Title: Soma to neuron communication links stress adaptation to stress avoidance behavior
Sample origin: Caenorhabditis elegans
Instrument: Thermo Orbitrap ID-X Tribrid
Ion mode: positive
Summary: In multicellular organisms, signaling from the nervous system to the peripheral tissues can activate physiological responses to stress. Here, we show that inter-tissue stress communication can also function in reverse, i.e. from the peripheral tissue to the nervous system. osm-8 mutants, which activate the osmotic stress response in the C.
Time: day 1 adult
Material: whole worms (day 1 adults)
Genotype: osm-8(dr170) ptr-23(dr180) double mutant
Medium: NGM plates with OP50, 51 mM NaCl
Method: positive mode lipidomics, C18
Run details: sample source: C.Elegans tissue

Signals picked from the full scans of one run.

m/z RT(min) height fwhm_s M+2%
320.207 8.99 2.4e5 30 -
432.296 8.99 2.3e5 27 -
300.181 8.99 2.2e5 29 -
318.228 8.99 1.4e5 26 -
344.243 8.99 1.4e5 26 -
436.342 9.01 6.3e5 24 -
346.222 9.01 4.7e5 29 -
390.249 9.01 3.6e5 26 -
827.555 9.01 2.9e5 8 -
348.238 9.01 2.2e5 26 -
352.233 9.01 2.2e5 27 -
374.254 9.01 2.0e5 32 -
418.280 9.01 2.0e5 27 -
721.586 9.01 1.8e5 9 -
446.311 9.01 1.6e5 26 -
478.389 9.01 1.5e5 26 -
378.249 9.01 1.4e5 24 -
364.233 9.04 3.8e5 29 -
413.266 9.04 2.5e5 26 -
304.212 9.04 1.5e5 27 -
422.275 9.04 1.4e5 26 -
788.522 9.06 1.7e6 9 -
420.259 9.06 3.7e5 30 -
334.223 9.06 2.9e5 29 -
856.585 9.06 2.5e5 12 -
662.476 9.09 8.9e5 8 11
768.590 9.09 1.8e5 6 -
768.508 9.09 1.7e5 11 -
790.536 9.11 1.4e6 11 -
827.610 9.11 3.7e5 12 -
750.507 9.14 9.3e5 11 -
330.228 9.14 1.6e5 26 -
704.582 9.14 1.6e5 8 -
700.491 9.17 1.1e6 12 13
1486.085 9.17 2.0e5 11 33
756.518 9.17 1.8e5 6 -
847.603 9.17 1.4e5 8 -
814.607 9.19 1.0e6 9 14
723.588 9.19 1.0e6 8 -
740.521 9.19 3.7e5 14 -
1474.085 9.19 2.5e5 6 -
776.592 9.22 2.4e5 9 -
712.491 9.24 1.0e6 9 11
796.576 9.24 7.6e5 20 -
885.548 9.24 5.8e5 8 21
625.519 9.24 3.0e5 9 -
930.607 9.24 2.9e5 9 -
907.531 9.24 2.8e5 8 -
464.285 9.24 2.5e5 24 -
719.569 9.24 2.2e5 8 -
852.623 9.24 2.2e5 15 -
478.301 9.24 1.8e5 30 -
448.254 9.24 1.7e5 27 -
404.264 9.27 3.2e5 29 -
466.301 9.27 1.4e5 23 -
688.491 9.29 3.6e5 9 -
738.507 9.32 9.0e5 9 -
692.522 9.32 2.1e5 9 -
854.567 9.34 1.0e6 9 18
890.638 9.34 7.5e5 9 16
441.467 9.34 7.1e5 8 14
752.518 9.34 5.3e5 14 -
405.445 9.34 3.3e5 8 -
788.591 9.34 3.1e5 8 -
1274.003 9.34 2.8e5 8 28
816.551 9.34 2.6e5 17 -
571.530 9.34 2.1e5 8 -
588.556 9.34 2.1e5 6 -
716.523 9.34 1.9e5 9 -
554.441 9.37 5.9e5 8 -
1498.085 9.37 2.8e5 9 -
790.535 9.39 1.5e6 11 -
407.425 9.39 8.8e5 6 -
826.607 9.39 8.7e5 9 -
764.523 9.39 6.7e5 9 -
838.606 9.39 6.7e5 8 16
768.600 9.39 3.6e5 6 -
442.462 9.39 3.3e5 8 -
768.590 9.39 2.4e5 9 -
768.517 9.39 2.3e5 6 -
768.494 9.39 2.0e5 5 -
447.417 9.39 1.9e5 8 -
470.493 9.39 1.6e5 8 -
802.536 9.42 1.2e6 9 -
652.493 9.42 1.5e5 9 -
806.609 9.44 8.9e5 5 -
780.594 9.44 1.8e5 8 -
805.056 9.44 1.6e5 6 -
726.506 9.47 4.2e5 9 -
818.061 9.50 4.7e5 12 -
807.523 9.52 9.0e5 9 -
807.612 9.52 4.5e5 9 -
1220.342 9.52 3.7e5 11 -
893.673 9.52 3.2e5 12 -
923.684 9.52 1.9e5 17 -
805.955 9.52 1.8e5 9 -
806.633 9.55 7.7e5 11 18
806.491 9.55 3.6e5 11 -
907.687 9.55 1.8e5 15 -
427.415 9.55 1.6e5 8 -
829.053 9.55 1.4e5 14 -
1456.040 9.55 1.4e5 9 -
688.491 9.57 1.3e6 9 10
650.476 9.57 4.4e5 8 -
1494.054 9.57 3.4e5 8 27
844.526 9.57 2.7e5 12 -
512.467 9.60 2.0e5 8 -
1208.843 9.60 1.5e5 6 -
840.622 9.65 1.3e6 18 15
783.525 9.65 1.6e5 15 -
744.519 9.67 1.9e5 8 -
811.560 9.67 1.4e5 9 -
766.536 9.70 1.6e6 11 -
1488.101 9.70 1.5e6 6 42
802.607 9.70 1.0e6 11 13
742.561 9.70 6.0e5 9 -
1486.107 9.70 3.2e5 8 -
1450.085 9.70 2.5e5 6 44
794.520 9.70 2.4e5 8 -
787.619 9.70 1.9e5 8 -
785.603 9.70 1.7e5 8 -
816.551 9.72 1.6e6 11 -
852.622 9.72 1.0e6 11 17
570.547 9.72 6.3e5 9 -
368.389 9.72 5.0e5 8 -
758.581 9.72 2.0e5 8 -
728.520 9.72 1.5e5 11 -
1462.086 9.77 1.5e5 11 -
740.520 9.80 5.4e5 8 -
629.457 9.80 4.0e5 8 -
754.539 9.80 3.7e5 9 -
399.337 9.80 1.7e5 8 -
714.507 9.82 1.0e6 9 -
776.591 9.82 2.5e5 9 -
676.491 9.85 7.9e5 11 -
334.223 9.85 2.7e5 26 -
460.291 9.85 1.5e5 46 -
791.557 9.85 1.5e5 6 -
854.567 9.88 1.7e6 12 14
890.638 9.88 1.0e6 14 20
418.280 9.88 1.7e5 26 -
553.895 9.90 2.3e5 9 -
814.536 9.90 2.2e5 8 -
374.254 9.90 1.9e5 32 -
832.637 9.90 1.9e5 9 -
1106.783 9.90 1.9e5 9 -
850.607 9.90 1.8e5 9 -
348.238 9.90 1.8e5 32 -
464.285 9.90 1.7e5 23 -
352.233 9.90 1.6e5 23 -
832.543 9.90 1.6e5 12 -
406.280 9.90 1.5e5 21 -
726.531 9.93 8.8e5 8 -
698.499 9.93 7.8e5 9 -
436.342 9.93 5.1e5 24 -
739.527 9.93 4.0e5 6 -
448.291 9.93 2.7e5 21 -
392.264 9.93 2.3e5 21 -
406.244 9.95 3.6e5 29 -
350.217 9.95 2.9e5 27 -
408.259 9.95 2.8e5 21 -
360.238 9.95 2.0e5 35 -
742.539 9.95 2.0e5 9 -
462.306 9.95 1.7e5 21 -
688.491 9.98 5.7e5 9 -
364.233 9.98 3.6e5 33 -
420.259 9.98 3.0e5 35 -
790.538 9.98 2.7e5 11 -
404.264 9.98 2.6e5 55 -
413.266 9.98 2.1e5 23 -
432.296 9.98 1.9e5 38 -
422.275 9.98 1.5e5 24 -
318.228 9.98 1.5e5 27 -
640.588 10.00 9.6e5 9 12
386.254 10.00 1.6e5 23 -
726.507 10.03 1.6e6 12 11
703.575 10.03 1.1e6 9 7
778.536 10.03 4.0e5 14 -
814.608 10.03 2.8e5 11 -
802.607 10.05 1.3e6 11 15
1482.054 10.05 9.8e5 8 56
1476.007 10.05 5.3e5 8 45
706.539 10.05 4.6e5 11 -
744.510 10.05 3.5e5 9 -
760.488 10.05 3.4e5 11 -
1494.053 10.05 1.7e5 9 -
744.497 10.05 1.5e5 8 -
1488.101 10.08 1.6e6 8 44
767.537 10.08 8.0e5 14 -
841.570 10.08 4.0e5 9 -
730.538 10.10 4.0e5 12 -
782.531 10.10 2.6e5 11 -
782.508 10.10 1.8e5 12 -
569.333 10.13 1.4e5 11 -
427.251 10.15 6.5e5 11 13
604.370 10.15 6.1e5 11 -
786.504 10.15 4.9e5 9 13
587.344 10.15 3.7e5 11 21
735.601 10.18 5.9e5 9 -
794.531 10.20 2.6e5 8 -
852.622 10.23 1.6e6 12 17
795.524 10.23 2.0e5 11 -
881.674 10.23 1.7e5 11 -
678.509 10.28 1.7e6 11 11
880.591 10.28 2.2e5 9 -
740.523 10.31 1.2e6 18 -
792.552 10.31 1.1e6 12 -
752.523 10.31 1.0e6 11 -
828.623 10.31 6.9e5 12 -
664.492 10.36 6.7e5 9 -
1473.074 10.36 1.4e5 9 -
714.507 10.38 6.3e5 12 -
726.507 10.38 4.8e5 9 -
808.535 10.38 4.6e5 18 -
1006.767 10.38 1.8e5 9 -
253.144 10.38 1.4e5 152 -
733.586 10.41 7.2e5 9 -
809.628 10.41 2.8e5 8 -
895.690 10.41 2.2e5 11 -
846.540 10.41 2.0e5 11 -
503.887 10.41 1.8e5 9 -
808.546 10.43 6.9e5 8 -
808.635 10.43 6.3e5 11 11
741.526 10.43 5.1e5 18 -
819.575 10.43 2.6e5 11 -
808.649 10.43 2.1e5 9 33
808.663 10.43 1.8e5 9 -
831.069 10.43 1.6e5 8 -
706.539 10.46 1.1e6 9 10
851.635 10.46 4.5e5 9 -
1484.070 10.46 2.8e5 9 48
746.651 10.48 4.1e5 6 -
730.538 10.48 2.5e5 9 -
779.556 10.48 1.5e5 8 -
768.555 10.51 3.4e5 11 -
1446.053 10.51 2.1e5 6 -
805.573 10.53 2.3e5 9 -
441.430 10.56 1.7e6 8 6
770.522 10.56 6.4e5 11 -
790.538 10.56 5.9e5 12 -
770.606 10.56 5.5e5 12 -
782.060 10.56 2.7e5 11 -
732.511 10.56 2.0e5 15 -
732.588 10.56 1.7e5 12 -
762.553 10.56 1.5e5 9 -
871.690 10.56 1.4e5 11 -
1464.101 10.58 5.1e5 11 50
755.539 10.58 5.0e5 17 -
1166.844 10.58 2.1e5 8 -
770.615 10.61 1.0e6 9 -
797.579 10.61 4.5e5 8 -
770.628 10.61 3.9e5 11 -
1470.193 10.61 3.6e5 9 38
857.675 10.61 2.6e5 11 -
770.496 10.61 2.1e5 11 -
732.519 10.61 1.5e5 12 -
737.641 10.66 1.1e6 9 -
760.629 10.66 7.5e5 9 13
852.622 10.66 3.2e5 15 -
904.591 10.66 2.6e5 9 -
1476.287 10.66 1.4e5 6 -
790.607 10.68 6.2e5 20 17
1484.070 10.68 2.9e5 8 61
756.555 10.71 2.5e5 12 -
739.598 10.74 3.8e5 9 -
1472.070 10.74 3.0e5 9 52
408.259 10.74 2.7e5 21 -
334.223 10.74 2.2e5 23 -
462.306 10.74 1.9e5 20 -
736.489 10.74 1.7e5 8 -
664.491 10.74 1.7e5 8 -
906.483 10.76 1.4e5 8 -
1490.116 10.79 4.5e5 8 45
1498.086 10.79 3.6e5 8 -
762.505 10.79 2.3e5 8 -
1460.069 10.79 1.5e5 6 42
816.623 10.81 1.7e6 11 14
856.583 10.84 6.6e5 11 13
1492.038 10.84 2.1e5 11 46
892.654 10.86 6.3e5 11 16
792.592 10.89 4.5e5 9 -
854.638 10.89 3.0e5 14 -
306.191 10.89 2.3e5 81 -
255.123 10.89 1.7e5 138 -
774.504 10.91 6.9e5 9 13
840.623 10.91 3.8e5 8 -
819.571 10.91 2.3e5 12 -
464.285 10.91 2.2e5 21 -
728.523 10.94 1.0e6 9 12
804.552 10.94 4.0e5 8 -
1006.767 10.94 3.2e5 8 -
413.266 10.94 2.6e5 20 -
654.510 10.96 6.1e5 9 12
751.620 10.96 5.7e5 8 -
631.497 10.99 4.4e5 8 -
673.543 10.99 3.7e5 9 -
644.492 10.99 2.6e5 8 -
687.560 10.99 1.6e5 8 -
756.554 11.01 7.6e5 11 -
808.546 11.01 3.7e5 8 -
825.575 11.01 3.1e5 11 -
820.519 11.01 2.2e5 12 -
718.538 11.01 1.8e5 17 -
820.533 11.04 6.8e5 12 -
1235.365 11.04 1.4e5 6 -
821.628 11.06 5.3e5 6 -
832.077 11.06 3.7e5 9 -
907.690 11.06 3.0e5 12 -
1241.365 11.06 2.3e5 8 -
937.699 11.09 1.6e5 9 -
921.704 11.09 1.5e5 11 -
843.069 11.09 1.5e5 8 -
858.538 11.12 1.6e5 12 -
664.492 11.17 6.1e5 8 -
436.342 11.17 3.6e5 12 -
793.572 11.19 2.4e5 11 -
334.223 11.19 2.1e5 14 -
392.264 11.19 1.9e5 9 -
854.638 11.22 1.3e6 11 17
522.597 11.22 5.3e5 12 -
780.552 11.24 1.2e6 11 -
816.623 11.24 9.1e5 11 11
744.555 11.24 2.7e5 12 -
796.546 11.24 2.6e5 9 -
796.634 11.24 2.6e5 12 -
796.523 11.24 1.7e5 12 -
742.536 11.24 1.6e5 11 -
748.528 11.27 3.3e5 9 -
1486.085 11.27 3.3e5 9 -
819.589 11.27 2.5e5 8 -
1448.069 11.27 2.2e5 8 -
774.504 11.27 2.1e5 9 -
1478.116 11.27 1.7e5 6 -
717.591 11.29 1.3e6 9 12
778.538 11.29 8.4e5 18 -
1442.022 11.29 1.7e5 9 47
901.700 11.32 1.7e5 14 -
1474.085 11.34 8.6e5 12 51
871.689 11.34 2.7e5 12 -
1498.083 11.34 2.1e5 9 -
784.548 11.37 1.1e6 12 -
784.537 11.37 6.7e5 14 -
784.523 11.37 3.5e5 14 -
776.570 11.37 2.4e5 8 -
1436.069 11.37 2.3e5 12 40
885.706 11.37 1.7e5 12 -
1187.366 11.37 1.7e5 8 -
1492.132 11.39 6.9e5 9 42
768.552 11.42 1.2e6 12 -
804.623 11.42 8.5e5 11 10
795.575 11.42 4.3e5 12 -
680.525 11.42 3.8e5 15 -
794.570 11.42 3.2e5 11 -
822.541 11.42 1.7e5 15 -
1448.070 11.50 1.7e5 8 -
758.510 11.52 1.5e5 11 -
792.552 11.55 1.7e5 14 -
875.684 11.55 1.7e5 11 -
1486.085 11.57 6.7e5 8 46
770.061 11.57 3.6e5 8 -
845.674 11.57 2.7e5 11 -
859.691 11.57 2.1e5 9 -
781.052 11.57 1.8e5 9 -
1148.342 11.57 1.4e5 8 -
796.527 11.60 2.0e5 11 -
1498.085 11.62 3.2e5 8 -
778.573 11.65 1.5e5 9 -
762.505 11.65 1.5e5 6 -
751.619 11.67 4.2e5 8 -
408.259 11.67 2.6e5 11 -
432.296 11.67 2.0e5 12 -
392.264 11.67 1.9e5 11 -
290.196 11.67 1.8e5 24 -
352.233 11.67 1.7e5 9 -
730.583 11.67 1.6e5 6 -
720.554 11.70 6.4e5 9 11
436.342 11.70 6.0e5 11 -
406.244 11.70 3.6e5 23 -
744.554 11.70 3.5e5 9 -
350.217 11.70 2.8e5 24 -
334.223 11.70 2.8e5 12 -
448.291 11.70 2.8e5 12 -
413.266 11.70 2.4e5 11 -
782.571 11.70 2.3e5 6 -
788.520 11.70 2.0e5 6 -
388.270 11.70 1.8e5 15 -
434.275 11.70 1.8e5 14 -
464.285 11.70 1.8e5 21 -
446.275 11.70 1.8e5 15 -
374.254 11.70 1.8e5 26 -
462.306 11.70 1.7e5 12 -
422.275 11.70 1.5e5 11 -
818.567 11.72 1.2e6 9 -
854.638 11.72 9.5e5 9 14
690.507 11.72 8.0e5 9 -
644.619 11.72 4.9e5 6 -
621.543 11.72 2.9e5 6 -
628.551 11.72 1.9e5 8 -
592.457 11.72 1.6e5 6 -
796.536 11.72 1.6e5 8 -
